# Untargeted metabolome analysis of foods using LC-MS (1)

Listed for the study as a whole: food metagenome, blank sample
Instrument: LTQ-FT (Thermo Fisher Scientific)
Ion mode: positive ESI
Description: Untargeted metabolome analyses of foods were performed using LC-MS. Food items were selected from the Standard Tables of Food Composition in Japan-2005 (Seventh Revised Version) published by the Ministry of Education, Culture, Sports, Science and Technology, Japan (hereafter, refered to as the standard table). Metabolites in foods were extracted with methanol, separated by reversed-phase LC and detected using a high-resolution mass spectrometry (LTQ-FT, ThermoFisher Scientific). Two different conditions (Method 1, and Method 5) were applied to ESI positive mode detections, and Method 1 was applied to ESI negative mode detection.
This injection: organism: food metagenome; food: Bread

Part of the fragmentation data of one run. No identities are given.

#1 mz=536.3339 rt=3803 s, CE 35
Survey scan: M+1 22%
strong (>30%): 518.496
medium (5-30%): 184.042
weak (<5%): 369.220 491.095 528.044

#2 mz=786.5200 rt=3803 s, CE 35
strong (>30%): 601.611
medium (5-30%): 443.334 662.373 705.297 747.277 771.008
weak (<5%): 689.871 771.787

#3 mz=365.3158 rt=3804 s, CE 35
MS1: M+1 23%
strong (>30%): 349.321
medium (5-30%): 350.367
weak (<5%): 194.042

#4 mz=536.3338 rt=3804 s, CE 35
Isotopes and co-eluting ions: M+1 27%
strong (>30%): 518.383
medium (5-30%): 184.039 369.278 477.768 519.259 527.086
weak (<5%): 479.211 504.805

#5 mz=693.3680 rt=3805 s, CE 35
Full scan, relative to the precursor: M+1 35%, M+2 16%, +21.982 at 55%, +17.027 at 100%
strong (>30%): 477.073 479.125 493.881 531.004 551.724 629.647 632.534 660.009 675.420 680.708

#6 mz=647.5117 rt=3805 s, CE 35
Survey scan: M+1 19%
strong (>30%): 184.059 501.882 556.315 629.374
medium (5-30%): 201.189 239.146 403.230 455.059 467.409 524.600

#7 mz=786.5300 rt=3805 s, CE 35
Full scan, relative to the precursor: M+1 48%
strong (>30%): 601.600
medium (5-30%): 271.012 738.859 749.169 750.282 768.371
weak (<5%): 375.433 643.549 688.154 769.698

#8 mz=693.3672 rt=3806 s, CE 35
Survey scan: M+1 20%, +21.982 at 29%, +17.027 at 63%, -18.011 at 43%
strong (>30%): 456.069 464.218 513.280 531.245 643.818 651.605 670.788
medium (5-30%): 477.503 606.959 675.549

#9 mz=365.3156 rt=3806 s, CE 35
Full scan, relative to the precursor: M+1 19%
strong (>30%): 349.337
medium (5-30%): 285.781 358.212
weak (<5%): 275.130 331.166

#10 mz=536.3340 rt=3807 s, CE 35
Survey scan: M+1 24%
strong (>30%): 518.476
medium (5-30%): 184.116
weak (<5%): 477.391 517.820

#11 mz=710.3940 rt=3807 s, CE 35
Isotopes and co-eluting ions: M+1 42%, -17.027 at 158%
strong (>30%): 320.894 351.084 363.196 531.010 556.190 610.249 631.184 676.663 680.575 691.815

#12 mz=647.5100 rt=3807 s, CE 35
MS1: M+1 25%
strong (>30%): 184.045 629.292
medium (5-30%): 190.176 267.003 473.804 485.568 505.091 627.008 633.457
weak (<5%): 575.533

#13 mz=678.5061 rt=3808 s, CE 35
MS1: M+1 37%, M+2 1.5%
strong (>30%): 299.087 337.295 419.112 469.204 475.443 559.281 642.574 646.558 661.484 670.585

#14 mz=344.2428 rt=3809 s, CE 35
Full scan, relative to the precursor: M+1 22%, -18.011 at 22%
strong (>30%): 326.152
medium (5-30%): 308.218
weak (<5%): 184.136 327.330

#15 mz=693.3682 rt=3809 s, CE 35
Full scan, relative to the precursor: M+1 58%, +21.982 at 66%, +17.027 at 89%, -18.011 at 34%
strong (>30%): 488.277 619.017 627.050 661.354 666.922 675.518
medium (5-30%): 513.305 605.480 615.137 666.190

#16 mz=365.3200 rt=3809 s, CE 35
strong (>30%): 348.431
medium (5-30%): 202.912 347.284

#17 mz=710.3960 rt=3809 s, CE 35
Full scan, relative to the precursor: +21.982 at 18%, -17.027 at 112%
strong (>30%): 367.132 432.304 508.562 593.582 641.783 655.328 665.533 672.935 680.218 691.918

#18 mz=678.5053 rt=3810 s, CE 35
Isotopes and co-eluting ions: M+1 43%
strong (>30%): 388.937 429.039 450.849 485.992 534.164 650.822 651.713 657.206 661.601 662.331

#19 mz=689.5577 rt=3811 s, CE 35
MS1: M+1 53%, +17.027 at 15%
strong (>30%): 533.011 626.587 629.410 671.390
medium (5-30%): 425.093 555.585 558.728 669.295 670.448 672.499

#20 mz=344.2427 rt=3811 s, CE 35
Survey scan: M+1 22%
strong (>30%): 326.226
medium (5-30%): 295.275 308.220 325.316 327.094
weak (<5%): 211.161

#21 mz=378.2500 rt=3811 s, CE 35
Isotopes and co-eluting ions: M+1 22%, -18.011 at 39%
strong (>30%): 329.274 342.419 360.363 361.161
medium (5-30%): 153.001 225.262 262.327 288.976 341.323 343.208

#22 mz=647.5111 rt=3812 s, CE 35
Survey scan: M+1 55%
strong (>30%): 184.038 364.843 629.346
medium (5-30%): 572.994

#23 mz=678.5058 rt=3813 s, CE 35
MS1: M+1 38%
strong (>30%): 450.472 469.679 478.518 634.310 642.129 660.326
medium (5-30%): 378.357 512.438 649.391 663.468

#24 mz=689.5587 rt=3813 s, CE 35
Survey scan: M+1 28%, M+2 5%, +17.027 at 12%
strong (>30%): 653.371 671.461
medium (5-30%): 401.412 526.977 558.151 585.383 619.338 634.770 643.127 645.274

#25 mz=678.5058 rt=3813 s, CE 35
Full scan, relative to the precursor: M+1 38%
strong (>30%): 621.037 623.780 634.748 659.184 664.671 665.482 670.599
medium (5-30%): 365.199 539.004 661.061

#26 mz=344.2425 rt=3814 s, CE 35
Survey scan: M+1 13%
strong (>30%): 326.204
medium (5-30%): 294.993 299.118 308.122 327.220
weak (<5%): 184.142 281.262 297.922

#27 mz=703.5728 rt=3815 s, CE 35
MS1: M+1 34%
strong (>30%): 685.547 686.504
medium (5-30%): 411.307 412.387 488.556 562.371 600.249 620.396 668.219 697.128

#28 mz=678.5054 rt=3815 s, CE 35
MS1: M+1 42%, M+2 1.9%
strong (>30%): 390.776 589.206 632.214 642.060 649.762 659.678 661.495 664.009
medium (5-30%): 479.258 548.254

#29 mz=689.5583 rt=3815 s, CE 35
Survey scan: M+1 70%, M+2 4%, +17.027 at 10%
strong (>30%): 418.486 515.188 573.312 583.495 607.729 643.602 645.191 671.600
medium (5-30%): 365.432 462.947

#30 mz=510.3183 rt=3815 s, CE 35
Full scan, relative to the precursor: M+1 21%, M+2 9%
strong (>30%): 492.392
medium (5-30%): 184.045

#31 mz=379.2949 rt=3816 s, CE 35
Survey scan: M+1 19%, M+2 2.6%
strong (>30%): 362.314
weak (<5%): 361.196 363.381

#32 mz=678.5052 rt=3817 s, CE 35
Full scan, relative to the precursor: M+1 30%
strong (>30%): 660.266
medium (5-30%): 241.099 372.414 437.747 438.506 458.095 560.318 568.966 588.847 656.310

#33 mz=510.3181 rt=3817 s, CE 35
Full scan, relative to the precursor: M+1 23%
strong (>30%): 492.358
medium (5-30%): 184.044

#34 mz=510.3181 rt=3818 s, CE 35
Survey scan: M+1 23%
strong (>30%): 494.402
medium (5-30%): 184.109
weak (<5%): 493.283

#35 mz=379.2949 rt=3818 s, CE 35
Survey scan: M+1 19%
strong (>30%): 362.275
medium (5-30%): 361.363 363.213
weak (<5%): 345.173

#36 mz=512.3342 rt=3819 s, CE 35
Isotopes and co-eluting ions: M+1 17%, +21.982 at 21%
strong (>30%): 494.386
medium (5-30%): 184.075

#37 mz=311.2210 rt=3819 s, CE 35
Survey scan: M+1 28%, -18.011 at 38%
strong (>30%): 275.204 293.152
medium (5-30%): 172.949 257.062
weak (<5%): 211.095 235.022

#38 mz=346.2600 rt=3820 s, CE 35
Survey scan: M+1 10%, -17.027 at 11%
strong (>30%): 275.158 293.140 297.125 298.160 310.179 315.199 328.353 329.146
medium (5-30%): 305.140 337.336

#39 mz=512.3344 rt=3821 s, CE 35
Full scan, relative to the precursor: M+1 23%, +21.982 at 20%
strong (>30%): 494.430
medium (5-30%): 184.074
weak (<5%): 493.508

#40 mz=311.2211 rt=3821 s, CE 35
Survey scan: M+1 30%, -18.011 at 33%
strong (>30%): 293.195
medium (5-30%): 257.227 275.250

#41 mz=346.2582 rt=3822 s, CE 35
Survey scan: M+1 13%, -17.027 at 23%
strong (>30%): 152.863 310.725 328.166 329.072
medium (5-30%): 173.132 225.217 275.050 286.079 291.255 293.224

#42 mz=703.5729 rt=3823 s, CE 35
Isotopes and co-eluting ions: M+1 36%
strong (>30%): 685.521
medium (5-30%): 626.393 635.378
weak (<5%): 415.420 416.037 467.256 500.832 572.389

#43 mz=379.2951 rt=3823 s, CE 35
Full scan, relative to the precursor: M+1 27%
strong (>30%): 361.307

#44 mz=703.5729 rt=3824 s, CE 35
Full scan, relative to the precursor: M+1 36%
strong (>30%): 528.513 686.552 687.604
medium (5-30%): 489.369 576.225 579.026 633.457

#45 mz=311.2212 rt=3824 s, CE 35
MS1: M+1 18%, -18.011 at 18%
strong (>30%): 275.146 293.108
medium (5-30%): 172.897 257.143
weak (<5%): 155.182 197.026 239.169

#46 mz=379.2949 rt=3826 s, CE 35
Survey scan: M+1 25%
strong (>30%): 361.298

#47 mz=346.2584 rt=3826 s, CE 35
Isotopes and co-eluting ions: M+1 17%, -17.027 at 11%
strong (>30%): 275.246 291.052 293.216 315.050 328.390 329.332 332.176
medium (5-30%): 148.174 152.930 279.077

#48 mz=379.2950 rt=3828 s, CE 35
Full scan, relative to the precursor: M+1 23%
strong (>30%): 361.319
weak (<5%): 343.362

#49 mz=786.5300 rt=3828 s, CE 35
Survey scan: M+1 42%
strong (>30%): 601.560
medium (5-30%): 632.164 748.066 767.982
weak (<5%): 623.165 723.282 750.276

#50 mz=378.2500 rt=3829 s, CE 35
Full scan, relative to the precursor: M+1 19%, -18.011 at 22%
strong (>30%): 343.144 359.439 361.388
medium (5-30%): 141.013 279.242 287.174 289.978 333.665 337.019 342.361

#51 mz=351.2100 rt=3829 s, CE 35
strong (>30%): 333.237
medium (5-30%): 194.914 221.139 223.192 225.172 244.805 293.149 302.076 308.045 323.214

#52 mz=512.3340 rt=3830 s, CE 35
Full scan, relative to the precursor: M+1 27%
strong (>30%): 494.404 495.466
medium (5-30%): 184.071
weak (<5%): 185.153 455.766

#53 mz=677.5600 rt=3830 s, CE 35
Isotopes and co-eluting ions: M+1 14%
strong (>30%): 453.730 501.285 521.121 659.020 659.873
medium (5-30%): 335.286 490.914 509.336 585.043 641.547

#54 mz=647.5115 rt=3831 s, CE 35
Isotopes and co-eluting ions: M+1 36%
strong (>30%): 184.107 562.527 629.415
medium (5-30%): 251.251 303.225 511.435 520.816 554.467 620.420 630.358

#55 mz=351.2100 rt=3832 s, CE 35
strong (>30%): 289.200 333.198
medium (5-30%): 190.831 193.075 239.231 255.899 257.148 275.017 277.104 291.334

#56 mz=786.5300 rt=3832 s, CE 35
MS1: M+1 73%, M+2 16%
strong (>30%): 601.548
medium (5-30%): 630.403 688.284 698.634 723.047 724.121 726.283 748.235 750.260 759.528

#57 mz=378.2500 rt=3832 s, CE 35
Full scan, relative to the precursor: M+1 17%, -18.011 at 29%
strong (>30%): 343.000 360.279 361.056
medium (5-30%): 152.880 177.146 182.841 287.989 307.321 318.011 333.134

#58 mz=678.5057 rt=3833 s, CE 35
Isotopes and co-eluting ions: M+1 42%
strong (>30%): 271.121 404.245 581.202 625.827 633.078 643.509 648.508 661.607 665.993
medium (5-30%): 564.507

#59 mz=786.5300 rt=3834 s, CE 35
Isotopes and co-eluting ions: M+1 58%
strong (>30%): 601.556
medium (5-30%): 614.229 730.330 748.338 763.350 765.218
weak (<5%): 632.007 767.603

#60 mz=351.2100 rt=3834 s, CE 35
strong (>30%): 333.338
medium (5-30%): 224.834 234.021 237.274 241.185 251.085 259.218 277.174 323.244 332.736

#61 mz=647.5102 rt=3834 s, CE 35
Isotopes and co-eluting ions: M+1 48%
strong (>30%): 184.081 629.466
medium (5-30%): 195.011 355.157 466.349 520.615 542.739 598.282 600.378 611.250

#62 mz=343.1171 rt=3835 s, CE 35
strong (>30%): 325.203
medium (5-30%): 324.217
weak (<5%): 184.087 234.136 308.232 326.326

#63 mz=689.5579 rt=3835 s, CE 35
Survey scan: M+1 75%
strong (>30%): 373.291 479.215 612.664 659.261 668.083 672.422
medium (5-30%): 527.346 551.433 629.408 671.600

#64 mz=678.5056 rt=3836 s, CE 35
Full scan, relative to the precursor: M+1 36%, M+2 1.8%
strong (>30%): 351.325 527.366 596.475 625.676 635.416 638.245 651.764 662.522 667.078
medium (5-30%): 442.225

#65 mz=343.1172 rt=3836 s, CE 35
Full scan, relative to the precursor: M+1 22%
strong (>30%): 325.307
medium (5-30%): 324.390
weak (<5%): 183.926 307.141

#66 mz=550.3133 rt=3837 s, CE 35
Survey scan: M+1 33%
strong (>30%): 532.418
medium (5-30%): 183.993 370.330 473.405 512.329 515.541 531.766
weak (<5%): 313.856 514.719 526.771

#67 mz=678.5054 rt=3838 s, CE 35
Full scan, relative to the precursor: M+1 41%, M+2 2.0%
strong (>30%): 423.259 450.499 475.090 550.518 552.395 571.665 643.238 661.314
medium (5-30%): 377.313 662.422

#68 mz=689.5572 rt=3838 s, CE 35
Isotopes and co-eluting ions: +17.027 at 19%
strong (>30%): 671.485
medium (5-30%): 386.143 439.254 539.320 590.231 639.193 645.161 653.164 657.419 660.503

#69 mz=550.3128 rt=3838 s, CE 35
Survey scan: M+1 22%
strong (>30%): 532.391
medium (5-30%): 183.975 473.376 514.484
weak (<5%): 237.049 513.739

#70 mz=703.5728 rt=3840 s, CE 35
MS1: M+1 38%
strong (>30%): 685.573 686.476
medium (5-30%): 241.193 260.026 626.536 663.025
weak (<5%): 207.136 374.172 563.569 667.861

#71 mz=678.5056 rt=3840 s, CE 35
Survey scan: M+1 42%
strong (>30%): 642.407 660.156 661.207
medium (5-30%): 329.218 351.672 468.384 470.451 493.228 513.887 653.807

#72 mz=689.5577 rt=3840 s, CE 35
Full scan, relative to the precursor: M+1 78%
strong (>30%): 671.389
medium (5-30%): 254.290 497.117 528.454 586.837 591.247 611.433 653.469 663.061 672.918

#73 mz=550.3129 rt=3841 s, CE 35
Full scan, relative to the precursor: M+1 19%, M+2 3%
strong (>30%): 183.983 532.375
medium (5-30%): 267.305 363.131 405.977 412.367 473.264 516.300 520.885
weak (<5%): 367.200

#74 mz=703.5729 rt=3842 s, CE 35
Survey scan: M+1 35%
strong (>30%): 685.388 686.492
medium (5-30%): 626.640 668.560 682.316 692.919
weak (<5%): 565.990 688.578

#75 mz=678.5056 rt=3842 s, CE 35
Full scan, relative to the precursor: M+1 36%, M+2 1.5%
strong (>30%): 253.949 468.501 469.444 537.577 567.221 593.289 605.673 642.144 659.602 661.319

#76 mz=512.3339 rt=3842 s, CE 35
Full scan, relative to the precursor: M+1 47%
strong (>30%): 494.392
medium (5-30%): 184.086

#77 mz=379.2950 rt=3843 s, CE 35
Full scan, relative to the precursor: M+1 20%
strong (>30%): 363.299

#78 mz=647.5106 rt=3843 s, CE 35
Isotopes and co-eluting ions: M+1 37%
strong (>30%): 184.037 629.256
medium (5-30%): 398.981 454.367 457.227 566.878 585.130 594.454 603.709 612.316

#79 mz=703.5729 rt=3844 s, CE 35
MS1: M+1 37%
strong (>30%): 685.552 686.499
medium (5-30%): 364.355 586.231 668.893
weak (<5%): 331.361 496.491 574.370 642.103

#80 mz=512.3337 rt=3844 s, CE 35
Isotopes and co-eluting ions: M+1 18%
strong (>30%): 494.458
medium (5-30%): 184.106

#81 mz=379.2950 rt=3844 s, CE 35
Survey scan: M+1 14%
strong (>30%): 363.312

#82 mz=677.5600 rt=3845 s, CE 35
strong (>30%): 272.208 353.354 423.464 571.736 584.165 619.598
medium (5-30%): 507.587 524.352 580.403 658.936

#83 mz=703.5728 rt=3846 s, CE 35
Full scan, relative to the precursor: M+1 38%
strong (>30%): 686.543 687.655
medium (5-30%): 254.299 301.249 546.852 579.987 634.048 651.837 669.335 688.844

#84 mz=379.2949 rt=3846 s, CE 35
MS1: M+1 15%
strong (>30%): 363.283

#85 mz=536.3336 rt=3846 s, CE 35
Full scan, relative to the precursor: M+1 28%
strong (>30%): 518.404
medium (5-30%): 184.039

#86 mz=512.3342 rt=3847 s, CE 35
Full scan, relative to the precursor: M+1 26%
strong (>30%): 494.375
medium (5-30%): 184.020

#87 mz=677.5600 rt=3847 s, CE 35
strong (>30%): 393.671 634.105 645.898 653.864 659.041
medium (5-30%): 328.161 437.186 461.942 617.211 641.533

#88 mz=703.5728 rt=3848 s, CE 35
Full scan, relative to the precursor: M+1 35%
strong (>30%): 685.650
medium (5-30%): 329.004 364.297 447.400 530.419 625.877 626.666 673.353 684.998 692.647

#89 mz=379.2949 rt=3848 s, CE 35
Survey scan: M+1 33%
strong (>30%): 361.263

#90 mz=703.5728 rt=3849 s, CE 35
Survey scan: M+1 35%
strong (>30%): 503.512 591.960 686.542
medium (5-30%): 655.992

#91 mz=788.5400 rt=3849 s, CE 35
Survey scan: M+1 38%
strong (>30%): 603.445
medium (5-30%): 602.845 674.971 770.318

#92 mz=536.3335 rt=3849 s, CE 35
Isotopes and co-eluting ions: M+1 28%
strong (>30%): 518.507
medium (5-30%): 184.100

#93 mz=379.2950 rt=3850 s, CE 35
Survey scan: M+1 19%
strong (>30%): 361.283
weak (<5%): 344.360

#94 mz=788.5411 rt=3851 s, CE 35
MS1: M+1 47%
strong (>30%): 603.599
weak (<5%): 626.286

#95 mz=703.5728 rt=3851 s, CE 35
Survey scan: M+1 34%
strong (>30%): 531.408 572.481 669.168 686.993 687.664
medium (5-30%): 412.312 543.363 558.640 627.146 690.105

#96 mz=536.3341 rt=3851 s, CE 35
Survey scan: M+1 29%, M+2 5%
strong (>30%): 518.356
medium (5-30%): 184.067

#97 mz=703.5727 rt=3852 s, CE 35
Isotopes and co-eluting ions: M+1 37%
strong (>30%): 685.455
medium (5-30%): 364.368 607.367 670.936 683.819
weak (<5%): 626.336 667.545 688.925

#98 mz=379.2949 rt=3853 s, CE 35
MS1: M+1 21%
strong (>30%): 361.288

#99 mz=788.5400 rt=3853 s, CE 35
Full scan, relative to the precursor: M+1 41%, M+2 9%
strong (>30%): 603.569
medium (5-30%): 592.404
weak (<5%): 506.279 530.256 657.609

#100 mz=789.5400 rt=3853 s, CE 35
strong (>30%): 604.647
medium (5-30%): 478.580 603.541 757.281
weak (<5%): 350.407 501.128 652.673 660.331 754.000 771.032
